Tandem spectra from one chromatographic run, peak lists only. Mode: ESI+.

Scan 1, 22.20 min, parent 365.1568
ProductMz:
53.0743 62.9818 68.8900 185.0414 203.0517 262.2133 309.1295 333.1775 350.9320 365.1553
height:
2.4 3.4 2.3 6.7 10.0 2.6 2.9 2.4 2.7 100.0

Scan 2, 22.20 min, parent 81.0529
ProductMz:
61.0109 63.0066 64.0145 64.9859 65.9937 81.0528
height:
1.5 35.1 8.6 3.5 100.0 28.3

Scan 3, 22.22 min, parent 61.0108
ProductMz:
61.0109 61.0399 61.0650 61.0844
height:
55.8 4.1 100.0 18.1

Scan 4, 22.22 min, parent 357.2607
ProductMz:
65.0150 68.0336 290.1000 324.1635 342.9995 357.2613
height:
0.6 0.6 0.8 0.9 0.9 100.0

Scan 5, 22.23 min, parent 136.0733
ProductMz:
74.1004 91.0546 91.9377 95.1191 136.0761
height:
16.3 22.1 20.3 18.2 100.0

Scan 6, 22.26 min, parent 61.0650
ProductMz:
61.0109 61.0399 61.0650 61.0844
height:
53.2 4.4 100.0 17.9

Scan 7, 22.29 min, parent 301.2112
ProductMz:
52.0829 62.9820 62.9841 74.0016 98.0790 127.0694 133.1017 160.1091 269.1536 301.2122
height:
2.1 5.8 2.2 1.9 2.0 2.1 2.9 1.9 2.5 100.0

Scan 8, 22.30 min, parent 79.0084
ProductMz:
61.0109 62.0187 62.9901 63.9979
height:
33.8 8.2 3.4 100.0

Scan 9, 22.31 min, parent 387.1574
ProductMz:
73.0468 91.0576 170.9797 207.0918 209.1309 209.1403 285.0090 315.1767 355.0701 387.1578
height:
0.7 1.8 1.1 2.4 0.7 0.9 1.1 0.8 0.6 100.0

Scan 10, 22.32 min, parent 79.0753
ProductMz:
61.0108 62.0187 62.9901 63.9979
height:
33.6 8.5 3.5 100.0

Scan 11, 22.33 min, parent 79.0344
ProductMz:
61.0109 62.0187 62.9901 63.9979
height:
34.1 8.3 3.4 100.0

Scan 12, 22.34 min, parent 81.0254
ProductMz:
61.0109 63.0066 64.0145 64.9859 65.9937
height:
1.6 36.4 8.9 3.4 100.0

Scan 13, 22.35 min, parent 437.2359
ProductMz:
90.9768 95.0859 158.9643 301.2116 437.2363
height:
25.5 0.8 1.0 58.0 100.0

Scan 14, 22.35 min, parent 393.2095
ProductMz:
126.0524 207.8500 207.8601 281.1726 325.0853 375.1612 393.2096
height:
0.7 0.9 1.5 13.1 1.1 2.7 100.0

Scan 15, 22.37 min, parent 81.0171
ProductMz:
61.0109 63.0066 64.0145 64.9859 65.9937 81.0171
height:
0.9 21.4 5.1 2.2 60.7 100.0

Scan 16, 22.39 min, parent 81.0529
ProductMz:
61.0109 63.0066 64.0145 64.9859 65.9937 81.0528
height:
1.4 35.0 8.8 3.6 100.0 34.0

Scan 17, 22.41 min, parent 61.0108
ProductMz:
61.0109 61.0399 61.0650 61.0844
height:
65.7 3.9 100.0 19.9

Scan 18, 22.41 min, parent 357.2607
ProductMz:
66.9165 214.8133 275.9680 325.0109 342.9984 357.2615
height:
0.9 0.9 1.0 0.9 1.3 100.0

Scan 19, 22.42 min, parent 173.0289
ProductMz:
111.0443 116.9664 130.9820 131.0858 144.9977 154.9820 155.0705 156.9979 159.0134 173.0291
height:
1.8 5.0 9.5 1.6 10.7 1.4 1.4 6.3 100.0 28.3

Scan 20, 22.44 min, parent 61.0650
ProductMz:
61.0109 61.0399 61.0650 61.0844
height:
55.7 4.5 100.0 18.5

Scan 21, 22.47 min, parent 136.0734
ProductMz:
136.0219 136.0621 136.0758 136.1124
height:
100.0 30.9 8.6 11.9

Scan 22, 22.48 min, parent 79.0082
ProductMz:
61.0108 62.0187 62.9901 63.9979
height:
33.9 8.5 3.7 100.0

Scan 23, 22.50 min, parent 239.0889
ProductMz:
59.8946 89.0602 90.9769 151.9807 155.1335 170.9796 225.0443 225.0541 239.0894
height:
3.7 5.2 5.4 3.8 3.8 13.3 4.6 21.9 100.0

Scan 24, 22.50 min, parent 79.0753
ProductMz:
61.0108 62.0187 62.9901 63.9979
height:
34.2 8.5 3.6 100.0

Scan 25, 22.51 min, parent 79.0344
ProductMz:
61.0109 62.0187 62.9901 63.9979
height:
34.1 8.1 3.5 100.0

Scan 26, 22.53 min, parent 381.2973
ProductMz:
67.0544 81.0700 93.0702 95.0856 107.0857 109.9114 121.1014 178.9460 207.9625 381.2972
height:
10.2 15.0 17.3 11.7 14.9 7.0 6.7 8.0 15.7 100.0

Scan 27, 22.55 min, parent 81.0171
ProductMz:
61.0109 63.0066 64.0145 64.9859 65.9937 81.0172
height:
0.9 20.7 5.1 2.2 60.1 100.0

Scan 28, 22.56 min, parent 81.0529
ProductMz:
61.0109 63.0067 64.0145 64.9859 65.9937 81.0529
height:
1.6 35.9 8.5 3.6 100.0 37.7

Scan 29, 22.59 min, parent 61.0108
ProductMz:
61.0109 61.0399 61.0650 61.0844
height:
45.9 4.0 100.0 20.7

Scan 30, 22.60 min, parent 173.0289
ProductMz:
80.9454 111.0444 116.9664 130.9821 141.0029 144.9977 155.0705 156.9979 159.0134 173.0292
height:
1.1 1.6 5.9 9.8 1.5 8.8 1.3 5.3 100.0 27.1

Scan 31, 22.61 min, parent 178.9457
ProductMz:
62.9820 137.0119 146.9964 148.9354 151.0273 155.0226 165.0069 178.9460
height:
2.9 2.6 1.1 76.7 1.4 2.1 11.6 100.0

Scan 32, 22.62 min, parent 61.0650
ProductMz:
61.0109 61.0399 61.0650 61.0844
height:
62.2 4.3 100.0 20.4

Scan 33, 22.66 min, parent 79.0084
ProductMz:
61.0108 62.0187 62.9901 63.9979
height:
34.8 8.5 3.6 100.0

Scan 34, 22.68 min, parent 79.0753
ProductMz:
61.0109 62.0187 62.9901 63.9979
height:
34.4 8.5 3.5 100.0

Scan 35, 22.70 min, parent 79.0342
ProductMz:
61.0108 62.0187 62.9901 63.9979
height:
34.2 8.3 3.5 100.0

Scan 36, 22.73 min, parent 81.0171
ProductMz:
61.0109 63.0067 64.0145 64.9859 65.9937 81.0172
height:
1.0 21.9 5.1 2.3 61.8 100.0

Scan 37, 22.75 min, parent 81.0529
ProductMz:
61.0109 63.0066 64.0145 64.9859 65.9937 81.0529
height:
1.5 35.3 8.4 3.7 100.0 35.9

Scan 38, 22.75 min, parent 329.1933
ProductMz:
62.9819 71.0830 89.8701 129.0185 185.0802 187.1114 194.9197 297.0464 329.1928
height:
1.6 0.9 0.9 1.9 0.8 1.2 3.2 1.1 100.0

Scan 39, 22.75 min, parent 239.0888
ProductMz:
72.9165 76.0855 89.0600 90.9767 170.9792 193.9495 214.1691 225.0435 225.0545 239.0896
height:
4.9 5.1 6.9 8.1 17.1 5.0 6.4 9.9 27.0 100.0

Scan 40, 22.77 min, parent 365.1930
ProductMz:
126.0531 167.0403 185.0425 201.8572 203.0525 210.2585 307.2720 309.1309 333.1495 365.1942
height:
11.6 10.2 20.4 9.7 40.8 10.2 15.5 12.3 12.1 100.0

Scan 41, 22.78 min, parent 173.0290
ProductMz:
111.0443 116.9663 130.9820 131.0857 141.0026 144.9977 154.9821 156.9976 159.0134 173.0291
height:
1.2 4.8 9.7 1.4 1.1 9.8 1.3 6.2 100.0 25.5

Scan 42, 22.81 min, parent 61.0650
ProductMz:
61.0109 61.0399 61.0650 61.0844
height:
47.9 3.9 100.0 20.9

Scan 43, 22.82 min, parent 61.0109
ProductMz:
61.0109 61.0399 61.0650 61.0843
height:
57.8 4.7 100.0 21.1

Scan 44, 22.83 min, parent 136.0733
ProductMz:
71.0134 136.0758
height:
21.0 100.0

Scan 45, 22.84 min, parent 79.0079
ProductMz:
61.0108 62.0187 62.9901 63.9979
height:
34.2 8.3 3.5 100.0

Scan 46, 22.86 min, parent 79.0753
ProductMz:
61.0108 62.0187 62.9901 63.9979
height:
34.7 8.6 3.5 100.0

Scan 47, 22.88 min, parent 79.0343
ProductMz:
61.0109 62.0187 62.9901 63.9979
height:
33.5 8.7 3.4 100.0

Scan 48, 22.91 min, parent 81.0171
ProductMz:
61.0109 63.0067 64.0145 64.9860 65.9937 81.0172
height:
0.8 22.2 5.1 2.0 61.2 100.0

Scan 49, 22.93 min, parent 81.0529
ProductMz:
61.0109 63.0067 64.0145 64.9859 65.9937 81.0529
height:
1.5 35.6 9.0 3.7 100.0 33.5

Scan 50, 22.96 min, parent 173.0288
ProductMz:
111.0440 116.9664 130.9821 141.0027 144.9978 154.9823 155.0704 156.9978 159.0134 173.0292
height:
1.5 5.1 9.9 1.1 10.6 1.4 1.7 6.1 100.0 24.5

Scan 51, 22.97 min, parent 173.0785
ProductMz:
116.9662 126.9872 130.9820 131.0858 144.9978 154.9822 155.0703 156.9977 159.0134 173.0787
height:
4.1 1.3 9.4 1.7 9.2 1.5 1.4 5.9 100.0 60.1

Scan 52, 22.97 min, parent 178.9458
ProductMz:
62.9819 133.1017 137.0120 146.9962 148.9354 151.0277 155.0226 165.0070 169.0378 178.9460
height:
2.9 0.9 2.5 0.9 72.2 0.9 1.9 11.9 0.9 100.0

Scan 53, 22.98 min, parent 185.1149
ProductMz:
129.0186 139.0427 143.0858 148.0947 157.1015 185.1152
height:
5.5 6.9 8.4 4.7 5.1 100.0

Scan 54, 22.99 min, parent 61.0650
ProductMz:
61.0109 61.0399 61.0650 61.0844
height:
58.1 4.4 100.0 26.5

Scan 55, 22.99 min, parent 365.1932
ProductMz:
90.0263 126.0522 146.0849 185.0415 203.0520 211.9420 262.2136 309.1299 333.1792 365.1922
height:
7.2 9.9 8.2 14.5 23.0 8.1 15.1 14.6 10.6 100.0

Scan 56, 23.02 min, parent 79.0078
ProductMz:
61.0109 62.0187 62.9901 63.9979
height:
33.6 8.5 3.7 100.0

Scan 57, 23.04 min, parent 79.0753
ProductMz:
61.0108 62.0187 62.9901 63.9979
height:
34.4 8.9 3.5 100.0

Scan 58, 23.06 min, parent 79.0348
ProductMz:
61.0108 62.0187 62.9901 63.9979
height:
33.5 8.2 3.8 100.0

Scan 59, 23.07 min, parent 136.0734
ProductMz:
109.9607 131.0471 136.0760
height:
17.3 17.6 100.0

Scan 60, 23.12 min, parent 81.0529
ProductMz:
61.0109 63.0067 64.0145 64.9859 65.9937 81.0529
height:
1.7 35.6 8.7 3.5 100.0 37.6

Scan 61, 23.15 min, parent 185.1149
ProductMz:
50.0705 139.0425 185.1152
height:
4.8 9.7 100.0

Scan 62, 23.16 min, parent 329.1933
ProductMz:
62.9819 109.9038 129.0180 178.9458 185.0806 194.9194 235.0199 297.1467 303.8585 329.1928
height:
1.3 0.7 2.1 0.8 0.9 2.4 0.8 1.2 0.8 100.0

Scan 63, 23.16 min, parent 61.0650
ProductMz:
61.0109 61.0399 61.0651 61.0844
height:
54.3 3.6 100.0 27.3

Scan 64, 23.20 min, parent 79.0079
ProductMz:
61.0108 62.0187 62.9901 63.9979
height:
34.4 8.5 3.7 100.0

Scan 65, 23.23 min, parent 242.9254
ProductMz:
52.9079 78.0639 95.0858 106.9508 141.0084 180.0632 221.2078
height:
21.5 28.8 25.9 100.0 28.9 60.6 28.3

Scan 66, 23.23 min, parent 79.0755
ProductMz:
61.0109 62.0187 62.9901 63.9979
height:
34.3 8.4 3.6 100.0

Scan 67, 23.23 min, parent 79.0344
ProductMz:
61.0108 62.0187 62.9901 63.9979
height:
33.7 8.2 3.5 100.0

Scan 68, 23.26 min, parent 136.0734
ProductMz:
136.0218 136.0620 136.0757 136.1122
height:
100.0 43.0 9.0 15.0

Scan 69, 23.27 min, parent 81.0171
ProductMz:
61.0109 63.0067 64.0145 64.9859 65.9937 81.0172
height:
0.9 21.5 5.3 2.2 60.5 100.0

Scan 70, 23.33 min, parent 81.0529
ProductMz:
61.0109 63.0067 64.0145 64.9859 65.9937 81.0529
height:
1.5 35.5 8.4 3.4 100.0 39.4

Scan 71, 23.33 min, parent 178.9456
ProductMz:
62.9820 85.9757 137.0119 146.9959 148.9353 151.0275 155.0223 165.0069 178.9459
height:
2.7 0.8 3.5 1.6 78.7 1.4 2.2 12.2 100.0

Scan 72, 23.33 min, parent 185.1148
ProductMz:
56.9309 94.0278 139.0089 139.0424 143.0859 153.0894 157.1015 170.1999 185.1153
height:
4.8 4.0 4.9 6.3 6.2 4.4 6.2 4.0 100.0

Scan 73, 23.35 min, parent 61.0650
ProductMz:
61.0109 61.0399 61.0650 61.0844
height:
57.1 3.9 100.0 26.4

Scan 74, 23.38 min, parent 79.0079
ProductMz:
61.0109 62.0187 62.9901 63.9979
height:
33.9 8.4 3.7 100.0

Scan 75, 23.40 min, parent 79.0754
ProductMz:
61.0109 62.0187 62.9901 63.9979
height:
34.2 8.0 3.8 100.0

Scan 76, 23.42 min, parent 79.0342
ProductMz:
61.0109 62.0187 62.9901 63.9979
height:
33.6 8.4 3.6 100.0

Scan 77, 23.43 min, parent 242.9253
ProductMz:
106.9508 180.0633
height:
100.0 25.6

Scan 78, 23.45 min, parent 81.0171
ProductMz:
61.0109 63.0066 64.0145 64.9859 65.9937 79.0543 81.0172
height:
1.1 21.9 4.9 2.4 61.5 0.6 100.0

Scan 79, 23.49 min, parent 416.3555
ProductMz:
50.9055 59.9502 64.9256 68.9016 79.0213 81.9013 185.0952 266.3129 356.2683
height:
27.1 25.1 26.4 28.3 100.0 28.8 25.8 29.1 30.1

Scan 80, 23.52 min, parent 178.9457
ProductMz:
62.9820 137.0121 146.9963 148.9354 151.0274 155.0225 165.0069 169.0380 178.9459
height:
3.4 5.1 2.3 69.6 1.9 2.6 17.0 0.8 100.0

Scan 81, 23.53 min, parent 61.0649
ProductMz:
61.0109 61.0399 61.0650 61.0844
height:
53.6 3.8 100.0 32.5

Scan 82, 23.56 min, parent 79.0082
ProductMz:
61.0108 62.0187 62.9901 63.9979
height:
34.5 8.5 3.9 100.0

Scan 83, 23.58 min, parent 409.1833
ProductMz:
90.9769 158.9643 197.8864 270.9130 273.1423 273.1808 341.1159 351.8384 409.1833
height:
10.4 3.0 2.0 1.9 1.9 3.3 10.4 1.8 100.0

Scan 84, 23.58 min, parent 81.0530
ProductMz:
61.0109 63.0067 64.0145 64.9859 65.9937 79.0543 81.0529
height:
1.2 34.5 8.1 3.3 100.0 1.4 51.2

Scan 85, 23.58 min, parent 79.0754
ProductMz:
61.0108 62.0187 62.9901 63.9979
height:
33.4 7.9 3.7 100.0

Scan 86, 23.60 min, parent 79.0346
ProductMz:
61.0108 62.0187 62.9901 63.9979
height:
33.9 8.0 3.6 100.0

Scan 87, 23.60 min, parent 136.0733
ProductMz:
136.0218 136.0620 136.0759 136.0952 136.1124
height:
100.0 50.3 10.4 4.5 17.5

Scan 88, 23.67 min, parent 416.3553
ProductMz:
95.9884 146.9883 164.8222 190.8614 204.8028
height:
92.2 100.0 80.0 79.9 82.2

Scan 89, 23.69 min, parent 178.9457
ProductMz:
62.9819 119.0015 137.0120 146.9964 148.9353 151.0274 155.0225 165.0070 169.0381 178.9460
height:
2.8 2.3 12.8 4.8 76.2 4.1 8.5 44.2 2.4 100.0

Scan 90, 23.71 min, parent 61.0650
ProductMz:
61.0109 61.0399 61.0651 61.0844
height:
59.9 4.4 100.0 35.5

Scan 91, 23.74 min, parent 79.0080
ProductMz:
61.0108 62.0187 62.9901 63.9979
height:
34.3 8.4 3.5 100.0

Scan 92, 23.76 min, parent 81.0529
ProductMz:
61.0109 63.0067 64.0145 64.9859 65.9937 81.0529
height:
1.3 34.5 8.5 3.9 100.0 49.8

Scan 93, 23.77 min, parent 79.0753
ProductMz:
61.0109 62.0187 62.9901 63.9979
height:
34.5 8.3 3.5 100.0

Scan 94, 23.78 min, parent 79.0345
ProductMz:
61.0109 62.0187 62.9901 63.9979
height:
34.3 8.4 3.7 100.0

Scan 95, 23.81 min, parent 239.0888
ProductMz:
55.9919 65.0308 89.0598 170.9798 219.8289 225.0542 239.0895
height:
3.3 3.2 5.8 15.4 3.6 21.8 100.0

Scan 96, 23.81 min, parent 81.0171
ProductMz:
61.0109 63.0067 64.0145 64.9859 65.9937 79.0544 81.0172
height:
1.0 22.7 4.9 2.1 61.1 0.6 100.0

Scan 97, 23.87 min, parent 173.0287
ProductMz:
111.0442 116.9663 130.9821 144.9977 154.9819 155.0706 156.9977 159.0134 173.0291
height:
1.0 4.5 8.7 8.5 1.6 1.2 5.9 100.0 25.1

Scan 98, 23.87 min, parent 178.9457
ProductMz:
62.9819 119.0013 137.0119 146.9960 148.9354 151.0277 155.0224 165.0069 169.0383 178.9459
height:
3.4 1.6 19.8 6.1 72.8 4.6 10.0 59.9 2.9 100.0

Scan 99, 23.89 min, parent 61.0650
ProductMz:
61.0109 61.0399 61.0650 61.0844
height:
56.4 3.9 100.0 43.2

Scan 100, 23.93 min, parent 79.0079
ProductMz:
61.0108 62.0187 62.9901 63.9979
height:
34.6 8.4 3.7 100.0

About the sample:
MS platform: Q Exactive HF
Preparation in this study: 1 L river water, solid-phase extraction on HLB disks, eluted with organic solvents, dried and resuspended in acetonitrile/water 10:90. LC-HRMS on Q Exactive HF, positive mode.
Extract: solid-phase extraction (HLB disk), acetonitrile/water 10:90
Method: LC-HRMS Q Exactive HF, positive mode
Setting: river, Luxembourg monitoring
Material: river surface water
Dataset: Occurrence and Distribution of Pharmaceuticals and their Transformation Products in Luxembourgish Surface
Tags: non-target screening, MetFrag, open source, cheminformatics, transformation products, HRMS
